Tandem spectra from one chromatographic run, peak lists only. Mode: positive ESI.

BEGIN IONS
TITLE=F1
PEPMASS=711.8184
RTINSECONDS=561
81.0327 6
108.0875 7
117.0909 17
139.1111 4
157.1264 5
175.1336 6
181.0912 5
186.1245 11
221.1436 4
233.1763 7
244.1663 5
253.1896 5
275.2193 5
281.1818 4
361.2629 4
362.2420 5
433.2798 6
453.3085 6
477.3265 5
625.9365 5
663.8032 4
677.4454 5
708.1181 5
708.5323 6
709.4938 5
709.5522 6
709.8148 5
710.1627 5
711.8170 100
END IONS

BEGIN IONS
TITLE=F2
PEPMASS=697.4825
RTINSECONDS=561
90.9740 8
101.0931 13
173.0742 8
178.9009 8
208.1391 11
255.0750 8
264.2569 8
265.1852 8
265.2673 8
282.1518 10
283.2650 11
285.1942 10
286.8474 9
292.2258 8
304.1860 10
306.8801 9
311.2137 9
326.1451 10
330.2475 11
343.2389 9
373.2503 8
375.1039 9
387.2378 9
421.2049 8
483.9722 8
503.3278 15
570.3676 9
633.9373 8
650.9017 9
695.5020 26
695.5993 8
697.4738 100
END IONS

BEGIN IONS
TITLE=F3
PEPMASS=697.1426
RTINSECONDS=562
101.0948 12
108.0907 8
117.0924 14
166.1290 12
188.1409 7
190.9047 19
191.9031 13
209.9079 7
232.0671 7
233.1709 15
253.8461 7
258.1694 7
273.1756 7
277.1845 8
285.2141 7
291.2155 8
373.0964 7
375.2172 6
403.8949 7
415.9304 7
432.7540 7
489.3132 7
527.3641 8
644.4332 7
653.4248 7
693.4933 10
694.4418 8
695.1642 7
695.3571 7
695.4894 16
695.5378 14
697.1396 100
END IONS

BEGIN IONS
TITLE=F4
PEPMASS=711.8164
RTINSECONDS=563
87.0407 9
103.0815 7
111.0639 7
117.0890 19
137.1099 9
175.1410 10
186.1146 7
215.1514 11
224.1774 9
314.2821 7
326.2385 8
349.9012 12
365.9366 7
374.2433 9
381.1948 8
382.2636 8
401.2239 7
428.2316 8
438.2618 7
475.3098 8
482.3101 8
565.3340 9
575.3919 9
620.9218 8
666.9348 11
687.4254 8
691.6774 10
692.7994 9
706.9709 12
708.4880 15
709.4612 13
709.8123 8
709.9751 14
710.1586 11
711.8148 100
END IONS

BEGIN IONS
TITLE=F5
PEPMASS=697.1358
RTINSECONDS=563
89.0585 6
100.0837 5
117.0895 20
158.1267 9
186.1244 6
190.9019 20
191.9094 7
208.1531 7
233.1712 15
244.1617 11
248.8306 7
258.1638 6
267.1645 6
291.2102 8
323.2068 6
330.1796 6
337.2161 6
367.1127 6
383.7628 5
389.2702 7
441.3190 9
447.2866 8
487.3500 6
575.5690 7
689.4778 6
693.4797 9
693.6976 6
694.4770 8
694.4896 9
695.4841 22
695.5300 10
695.5636 9
697.1377 100
END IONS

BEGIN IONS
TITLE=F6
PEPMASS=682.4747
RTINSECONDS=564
101.0762 9
101.0989 11
117.0919 17
159.1326 10
165.1091 10
173.0750 9
175.1360 15
215.1492 13
225.1068 10
230.1582 11
244.1601 10
253.8611 9
275.8525 9
279.2119 16
279.8857 11
298.2764 9
303.2033 10
346.9123 9
401.2262 19
417.2226 9
505.3292 9
512.6935 13
532.8516 10
534.3926 11
538.3488 9
569.3870 11
583.6812 10
625.4678 9
661.6194 9
671.7975 8
678.4520 8
678.7834 10
679.1923 8
679.4468 13
680.9686 15
682.4660 100
END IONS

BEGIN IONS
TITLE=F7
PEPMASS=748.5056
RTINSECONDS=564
89.0587 11
108.0891 11
117.0885 22
153.0894 8
159.0854 11
221.1111 10
240.1130 8
257.1697 9
263.1872 10
282.9864 10
283.2663 14
302.2159 11
314.1245 8
361.2386 8
392.9561 8
400.7626 14
632.9397 9
692.4535 8
696.8045 18
744.5385 8
745.0257 10
745.5095 18
745.5665 10
745.8370 67
746.0412 22
746.1717 43
746.5114 23
746.7869 8
746.8480 15
746.8991 8
748.5128 100
END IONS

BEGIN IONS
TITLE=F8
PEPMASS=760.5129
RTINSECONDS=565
108.0847 17
117.0895 30
137.1088 15
145.1054 16
175.1335 21
186.1264 24
232.1287 11
235.1573 16
243.1566 10
250.0295 11
283.2632 19
284.2737 10
293.1886 10
294.2015 11
298.2833 10
313.3072 10
326.2035 12
331.2280 10
342.2151 10
372.2153 13
377.2439 10
389.2673 10
628.7676 10
668.9579 10
675.4525 12
711.4724 10
715.9888 10
725.8822 11
728.0775 10
757.1749 12
757.2369 11
757.5016 12
757.5703 28
758.5040 15
758.8686 11
760.5175 100
END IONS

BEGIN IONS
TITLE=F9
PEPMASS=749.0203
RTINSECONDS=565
115.0761 25
123.0385 16
143.1090 16
159.1221 14
175.1288 15
195.1469 15
233.1753 28
267.8315 18
293.2073 20
322.2221 16
324.2259 15
333.1975 14
441.3835 13
485.8383 14
496.3279 19
577.3854 14
625.0203 15
637.4131 15
725.6191 17
745.4981 36
745.5893 25
745.8309 58
746.0452 17
746.1760 80
746.5485 29
746.6971 23
746.8289 14
746.9556 14
747.0226 23
747.3859 17
747.5176 37
749.0135 100
END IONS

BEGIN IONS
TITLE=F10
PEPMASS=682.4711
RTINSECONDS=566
108.0849 11
115.0772 5
117.0885 5
233.1767 11
260.1876 4
283.6921 6
320.2336 4
331.2576 4
367.1894 5
373.9373 4
377.3387 3
383.7257 4
389.2558 4
401.2332 4
433.2960 4
619.3997 6
625.3904 7
643.0446 5
661.4479 4
662.7846 4
663.9693 5
669.7784 4
679.4602 6
679.5221 4
679.8323 4
680.5153 6
682.4675 100
END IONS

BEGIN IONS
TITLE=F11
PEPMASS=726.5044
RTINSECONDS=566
108.0873 10
115.0715 10
133.0869 9
166.1322 9
215.1469 11
219.0513 9
267.1754 11
277.2148 9
283.2634 13
290.8279 18
335.2205 9
341.2184 9
388.2415 10
446.7962 11
453.2970 9
471.3173 10
552.3298 9
576.3647 12
619.9245 10
633.4003 14
718.8265 8
719.5222 8
722.1150 9
723.5561 16
723.8137 12
724.0197 16
724.4781 10
724.5304 20
726.4970 100
END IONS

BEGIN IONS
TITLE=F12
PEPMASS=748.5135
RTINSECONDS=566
81.0303 10
101.0951 10
115.0741 12
117.0942 12
124.0940 11
149.0213 10
195.8053 12
203.1544 9
215.1459 15
235.1696 16
243.1614 10
244.1645 9
267.1754 9
283.2589 26
323.2185 10
390.3032 11
395.2793 10
411.0071 9
416.7822 11
438.2964 9
443.3309 10
462.8024 9
581.5746 9
629.0991 12
722.9730 15
727.1529 10
737.5324 11
743.3406 13
745.5074 80
745.6272 11
745.8423 53
746.0280 12
746.0583 12
746.1752 46
746.5049 39
748.5125 100
END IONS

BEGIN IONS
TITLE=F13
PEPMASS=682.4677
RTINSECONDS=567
99.0821 16
108.0875 6
175.1303 11
215.1465 8
233.0143 7
283.2701 6
312.2284 6
331.7181 7
353.2364 6
369.2497 7
401.2368 10
429.3009 7
438.2849 6
478.3072 5
488.9572 6
508.3376 5
513.2493 12
525.8670 6
527.3491 9
550.3437 8
612.9020 6
618.0242 6
625.3566 7
643.3439 6
645.4569 7
675.4696 6
679.4573 6
680.4582 8
680.5267 7
680.9595 6
682.4720 100
END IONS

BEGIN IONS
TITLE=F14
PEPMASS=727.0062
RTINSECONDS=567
157.1197 11
161.0943 14
175.1343 19
177.1093 10
217.1064 14
219.1707 11
233.1745 17
253.8409 13
283.2566 15
289.1956 11
337.2420 13
354.9973 10
388.2318 14
391.2787 13
393.2657 10
407.3268 12
411.3707 16
447.2953 14
475.7984 13
483.9696 14
547.3709 11
562.1265 18
664.4488 12
667.7678 10
685.4425 17
689.3397 12
704.8074 12
709.5846 10
721.2711 12
723.4822 11
723.5427 19
723.8435 12
724.4998 42
725.2372 18
727.0020 100
END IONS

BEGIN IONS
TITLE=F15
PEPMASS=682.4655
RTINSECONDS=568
81.0297 9
99.0794 17
108.0872 6
115.0746 8
117.0960 9
175.1440 7
177.1223 7
195.8038 6
215.1422 9
219.1202 6
234.8062 6
245.1681 6
251.0480 6
283.2583 8
301.9556 6
320.1844 6
368.2466 6
401.2307 7
403.2502 7
447.2895 7
473.2988 6
507.2822 6
554.3817 8
610.8503 6
620.4158 6
663.4542 7
671.4726 6
679.5068 8
679.9997 8
680.5050 11
680.9635 9
682.4654 100
END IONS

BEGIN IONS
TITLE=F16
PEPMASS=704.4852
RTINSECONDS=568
81.0330 26
87.0435 14
155.0743 10
173.0964 13
177.1108 13
215.1427 15
290.2646 14
322.2201 14
332.3070 15
361.2291 11
367.2426 13
376.8627 11
397.2830 12
402.2421 15
447.2971 24
503.2770 11
523.6728 11
528.4127 12
583.3793 11
608.4109 11
612.9373 16
648.1013 20
648.7527 12
648.9973 11
683.4729 13
697.8801 10
701.3295 10
701.4440 16
701.5359 33
701.7964 28
701.9783 13
702.0184 17
702.5009 37
704.4896 100
END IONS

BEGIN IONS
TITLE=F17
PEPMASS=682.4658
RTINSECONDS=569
102.1001 4
108.0858 6
115.0796 3
117.0904 4
195.1449 3
206.1323 3
207.1375 4
229.8236 4
230.0442 4
283.2665 4
363.9151 3
401.2291 7
427.3035 5
434.2788 3
459.2147 3
462.1327 3
516.9825 4
556.2089 4
581.4459 5
604.4318 3
625.3988 4
641.8521 4
647.4161 4
674.8020 3
678.6923 3
679.4856 6
680.4484 7
680.5107 9
680.8023 7
680.9613 7
682.4665 100
END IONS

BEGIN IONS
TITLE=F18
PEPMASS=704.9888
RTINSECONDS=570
108.0847 14
117.0915 22
134.0920 9
137.1063 9
157.0999 10
159.1240 13
176.7841 9
202.8645 9
202.9864 10
214.8854 11
215.1486 12
247.1678 11
277.1955 9
283.2610 19
313.1325 13
340.7391 11
420.2594 9
438.2931 11
445.2737 10
451.8035 9
466.2997 9
482.3034 9
545.3690 9
565.5923 10
644.0038 11
648.4540 14
669.4604 9
701.1920 13
701.4846 20
701.5319 10
701.8051 13
702.5069 56
703.0075 11
703.2114 20
703.4774 35
704.9852 100
END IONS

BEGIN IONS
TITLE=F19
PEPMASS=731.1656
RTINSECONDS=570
101.0969 10
108.0855 9
117.0927 17
123.0541 6
148.0978 7
157.1452 7
159.1200 6
175.1351 9
235.1652 6
285.2809 6
313.2249 8
335.2198 7
360.7505 7
392.2964 6
452.3377 6
517.8514 8
553.3798 7
612.4139 7
637.4130 7
672.7615 7
680.4663 6
688.4415 6
700.4570 6
727.0229 13
727.5090 22
727.5748 12
728.0168 13
728.4645 7
728.5080 9
728.5670 7
728.9683 13
729.1641 10
729.5228 19
729.5689 8
731.1583 100
END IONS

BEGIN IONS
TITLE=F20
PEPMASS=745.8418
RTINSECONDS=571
81.0314 51
87.0449 51
123.0417 41
207.1294 66
251.0853 49
252.1557 43
267.1789 46
307.7000 54
310.2045 43
371.2303 54
408.2502 49
419.2554 52
441.2629 39
466.2978 49
466.9809 44
531.1414 39
597.2339 43
673.0029 51
679.4225 54
687.1285 52
702.8132 44
706.8998 39
742.0311 39
743.5476 51
743.5886 100
744.1185 46
END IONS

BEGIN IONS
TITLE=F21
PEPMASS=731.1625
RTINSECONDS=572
99.0772 7
115.0766 8
133.1009 7
137.1075 16
166.1052 8
175.0806 14
190.9037 7
191.0551 8
193.1199 8
219.1379 8
247.8194 11
285.1910 10
353.2330 9
371.1826 16
405.2488 7
438.2918 10
456.3305 11
520.9941 10
585.8801 8
606.1446 14
619.3922 7
640.4147 12
678.4125 13
692.9573 8
708.9116 13
727.5144 28
727.6708 8
727.8305 8
728.4793 18
728.5134 13
728.5684 18
729.4886 15
729.5506 13
729.5800 18
731.1649 100
END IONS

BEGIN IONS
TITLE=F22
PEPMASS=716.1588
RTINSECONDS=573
87.0434 9
99.0811 17
108.0845 16
117.0877 13
157.1210 8
195.8018 10
215.1442 9
221.0815 11
233.1610 8
305.2150 8
375.2382 9
403.2533 10
460.3095 10
468.3005 9
469.3864 8
549.2363 10
636.9435 8
643.6220 9
655.4651 10
659.9797 8
660.9384 8
682.4843 17
708.5063 10
710.1532 8
713.1904 12
713.2818 10
713.4352 14
713.5488 13
713.6719 9
714.2337 11
714.4757 27
714.5233 11
716.1562 100
END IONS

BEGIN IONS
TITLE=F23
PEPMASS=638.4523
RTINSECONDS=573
128.0780 42
193.0943 47
217.1058 40
221.1363 100
239.0253 44
242.0471 62
255.1561 56
264.2299 76
266.2000 49
267.1699 60
267.1870 60
281.1829 58
283.2697 53
284.2682 53
293.6981 49
313.2341 53
367.2066 49
377.2044 40
438.2790 64
439.1711 58
440.1446 62
460.1588 53
475.3074 51
479.4048 42
487.1833 44
500.0786 42
524.8428 49
603.4469 44
622.0688 56
634.6605 47
635.5221 40
END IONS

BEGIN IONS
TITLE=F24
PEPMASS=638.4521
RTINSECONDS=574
87.0449 90
95.0839 45
132.9933 72
137.1069 62
166.0859 48
173.0783 48
176.1307 43
186.0497 41
186.1212 50
195.8027 47
231.0415 45
263.1747 59
264.1858 100
294.1919 52
338.1731 43
346.8738 45
367.7709 72
388.7450 48
389.2514 53
438.2798 57
467.3061 50
505.3536 59
518.3406 43
520.3218 48
522.8824 48
607.8768 52
624.2709 50
635.1378 48
635.2899 47
635.3467 67
635.4203 81
635.9017 48
635.9900 78
636.4398 52
636.5193 48
636.9285 67
END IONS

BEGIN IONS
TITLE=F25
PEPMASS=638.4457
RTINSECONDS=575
81.0294 5
127.1164 4
128.0731 4
173.0757 4
177.1144 5
183.2107 4
204.0227 5
209.0885 5
257.9288 5
259.1101 3
272.9194 5
273.1884 4
283.2599 6
285.7275 4
295.7034 4
307.1671 4
315.2868 4
331.2251 5
331.2695 4
367.7595 5
371.2371 4
397.1618 6
398.4225 4
507.4558 4
569.2654 4
574.0480 4
589.3779 4
594.9901 6
613.4248 4
618.8447 4
634.6750 8
635.3849 9
635.5386 9
636.4872 7
636.9439 4
638.4483 100
END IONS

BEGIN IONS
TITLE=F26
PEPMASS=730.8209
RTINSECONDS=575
97.0638 7
175.1305 7
177.1143 7
181.1292 8
233.1773 14
269.1286 9
328.3625 9
340.1420 7
376.9077 7
378.9248 8
390.3109 7
472.3197 10
514.9801 8
525.3925 11
549.3477 7
563.2282 7
572.4410 7
637.4841 7
652.7469 7
681.0673 8
711.1589 7
714.9713 8
716.2111 7
726.9995 20
727.5154 13
727.8469 8
727.9586 7
728.4661 7
728.5123 18
728.5485 16
728.7473 10
728.8353 17
728.9843 16
729.1606 9
730.8301 100
END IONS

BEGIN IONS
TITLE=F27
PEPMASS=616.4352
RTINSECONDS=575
186.9617 24
206.9699 23
212.9158 66
229.9187 30
241.9388 23
243.9424 48
245.9363 79
246.9207 26
247.9315 79
248.9188 40
254.9222 39
265.9442 25
267.9420 55
269.9368 32
274.9257 35
285.9524 24
289.9441 41
291.9354 23
309.9480 39
311.9458 34
331.9532 44
351.9530 29
393.9644 66
411.9792 24
413.9736 46
414.9579 29
437.9678 23
455.9793 41
457.9807 24
475.9860 30
477.9933 69
540.0067 90
558.0170 75
613.4639 39
614.4805 22
616.4396 100
END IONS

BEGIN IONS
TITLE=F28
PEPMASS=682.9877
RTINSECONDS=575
99.0831 58
101.0996 48
113.0524 61
187.1264 47
206.8933 53
247.8304 50
273.1675 45
283.2626 80
291.9090 64
302.2107 53
435.2709 67
467.8117 47
470.3086 52
487.3141 53
531.7714 69
569.3854 58
621.0012 47
641.5332 84
642.8990 45
663.4813 61
679.4587 84
680.4669 70
680.5020 69
681.0003 67
681.2215 73
681.4612 100
END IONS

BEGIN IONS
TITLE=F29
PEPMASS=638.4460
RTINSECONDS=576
117.0898 3
173.0216 3
183.0269 3
193.1432 4
211.0898 3
217.0877 4
314.9825 4
325.2219 4
341.2459 4
352.1519 3
379.2100 3
399.3831 3
425.2813 4
429.2828 4
449.9637 5
460.2837 5
463.2991 3
473.0927 3
473.1207 3
475.1860 3
528.7673 3
541.3464 4
564.3837 3
569.3000 3
581.3438 3
593.4322 3
610.8802 5
634.3905 4
634.6750 7
634.9205 3
635.4383 11
635.8956 4
635.9744 12
636.4407 8
638.4465 100
END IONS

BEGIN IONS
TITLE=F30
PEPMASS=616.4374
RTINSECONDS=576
182.9680 8
204.9731 12
227.9227 14
228.9070 9
229.9236 20
245.9380 25
246.9177 12
247.9337 20
250.9153 8
252.9380 9
265.9427 11
267.9400 17
269.9363 20
274.9278 14
285.9453 8
287.9523 13
289.9440 18
290.9256 10
307.9546 9
309.9505 13
311.9367 11
327.9649 11
329.9617 16
331.9583 23
349.9594 8
393.9671 35
411.9839 8
413.9704 24
415.9727 15
435.9771 8
455.9857 14
475.9796 22
477.9882 24
540.0030 40
558.0232 17
616.4334 100
END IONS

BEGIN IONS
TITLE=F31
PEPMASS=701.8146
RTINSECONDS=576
117.0876 34
137.0534 22
154.1059 23
175.1301 48
203.0522 45
215.1476 25
234.8316 24
235.1683 22
243.1621 23
267.1743 22
273.1590 25
283.2571 50
298.8806 24
362.1444 28
435.2686 22
622.4893 22
624.1667 24
660.4351 25
697.7796 29
698.4801 35
698.5588 38
698.9996 25
699.4766 57
699.5663 35
699.6973 23
701.8150 100
END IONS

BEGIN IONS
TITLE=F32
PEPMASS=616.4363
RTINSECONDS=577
167.9964 14
204.9727 26
212.9124 36
225.9343 19
227.9860 14
229.9247 17
246.9211 18
250.9106 20
254.9282 18
265.9441 37
267.9462 31
269.9383 31
270.9181 16
274.9367 20
285.9502 24
287.9487 34
290.9258 29
291.9331 14
292.9320 26
309.9536 28
311.0002 18
331.9521 39
349.9622 26
351.9575 44
391.9703 23
393.9684 33
411.9794 26
413.9727 26
415.9630 17
455.9844 71
457.9813 21
475.9839 34
477.9822 39
540.0078 70
558.0190 28
616.4376 100
END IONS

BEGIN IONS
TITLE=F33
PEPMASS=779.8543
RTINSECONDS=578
90.9768 10
97.0696 8
99.0813 13
117.0947 16
175.1347 12
180.1054 8
186.1343 13
197.0807 8
200.9776 9
263.0727 8
302.2224 9
331.2482 10
333.0901 9
346.2064 9
394.1637 9
493.2945 8
512.6752 8
556.9149 10
576.3849 8
603.3763 8
640.4644 9
641.4713 8
648.8879 8
655.7723 8
660.6840 9
697.8037 8
764.9505 8
776.5641 8
777.5534 19
778.0069 8
778.0598 10
778.2020 10
779.8579 100
END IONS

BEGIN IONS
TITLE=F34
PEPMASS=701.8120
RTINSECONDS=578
99.0815 6
108.0847 8
137.1080 9
166.1268 8
195.8038 7
203.0437 9
233.1969 9
244.1622 7
248.1632 6
293.1810 7
301.8768 11
302.2011 7
317.2064 7
323.2311 8
325.2676 8
355.8372 6
357.2105 6
373.8985 6
407.2458 6
460.2103 7
467.3090 8
577.3893 16
621.4206 9
643.1019 8
661.8325 7
677.4379 10
680.0255 7
698.4474 7
698.5286 8
699.5830 25
700.1530 8
701.8158 100
END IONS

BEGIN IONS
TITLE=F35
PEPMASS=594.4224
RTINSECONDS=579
80.9507 15
108.0839 8
123.0419 11
190.9102 7
197.1069 11
205.0707 7
216.9155 7
247.0868 9
259.1253 7
263.1861 7
273.1843 11
283.2664 7
295.1462 7
301.1589 8
310.3083 13
310.3353 12
311.3134 7
312.1788 8
320.9034 9
335.1872 8
347.2918 8
389.2507 7
396.9212 7
412.7172 7
421.1739 7
422.9668 8
431.9573 7
535.3636 8
570.9314 7
573.0593 8
590.6541 13
591.4099 16
591.4564 12
591.9432 8
592.4474 7
594.4287 100
END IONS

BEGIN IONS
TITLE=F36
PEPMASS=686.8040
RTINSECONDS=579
167.1384 21
172.0576 20
190.9001 32
195.7996 19
224.1610 19
239.1181 19
251.1156 20
254.1819 22
302.7063 23
342.7717 19
343.2237 22
349.1884 21
351.1869 21
365.1518 24
403.2579 39
405.3505 19
427.2893 26
431.9771 19
487.3223 20
495.3154 20
546.0751 27
554.3804 20
562.3558 21
563.3948 31
564.3594 20
612.4225 21
629.7465 19
645.6879 29
660.9667 21
668.1234 20
682.9713 30
683.4925 34
683.6024 19
683.9744 41
684.5303 20
686.8038 100
END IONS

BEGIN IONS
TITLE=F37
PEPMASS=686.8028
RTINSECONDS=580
79.0647 25
115.0762 15
117.0942 15
233.1881 18
234.1720 15
238.9594 17
311.2026 22
357.8894 13
361.3335 18
377.2262 17
385.1745 20
403.2484 27
416.3449 24
438.2762 16
543.2842 17
553.8727 13
570.3434 21
585.4731 13
616.6714 16
619.4177 22
625.0859 15
628.4430 13
671.1042 17
682.9785 29
683.4868 66
683.9832 13
684.1299 13
684.4631 27
684.7085 27
686.8037 100
END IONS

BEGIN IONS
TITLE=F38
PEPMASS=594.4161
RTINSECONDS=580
89.0502 10
115.0746 5
123.0430 5
131.0355 5
146.1021 5
193.0799 5
195.0966 5
208.1367 7
221.1089 5
257.1344 13
275.1443 5
280.8903 8
293.1255 4
302.8148 4
308.2853 5
309.1570 6
313.0999 6
319.1718 5
363.0397 6
368.3272 10
373.2470 7
383.1126 9
414.7949 6
429.2072 6
441.1455 7
456.8672 4
505.3641 5
507.2711 5
525.0097 5
537.5472 5
591.3487 5
591.4134 5
592.4261 7
594.4207 100
END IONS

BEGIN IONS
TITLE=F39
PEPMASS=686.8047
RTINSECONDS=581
115.0774 18
115.9642 10
117.0942 9
169.0453 10
208.1358 10
249.1707 9
257.0840 8
271.1652 8
283.9438 12
291.1997 12
315.2262 14
333.2281 10
353.1427 10
371.2268 11
403.2425 23
449.9497 9
478.3324 10
605.3649 8
667.4919 12
667.9157 11
681.5557 8
682.9791 14
683.1373 17
683.4836 18
683.9996 10
684.1346 10
684.4633 15
685.1049 11
686.8002 100
END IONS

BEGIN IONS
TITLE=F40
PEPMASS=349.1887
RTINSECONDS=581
151.0938 63
158.9666 44
180.0827 61
182.9616 51
263.0620 46
282.8098 49
289.2158 39
309.2100 100
347.1513 54
347.1877 61
END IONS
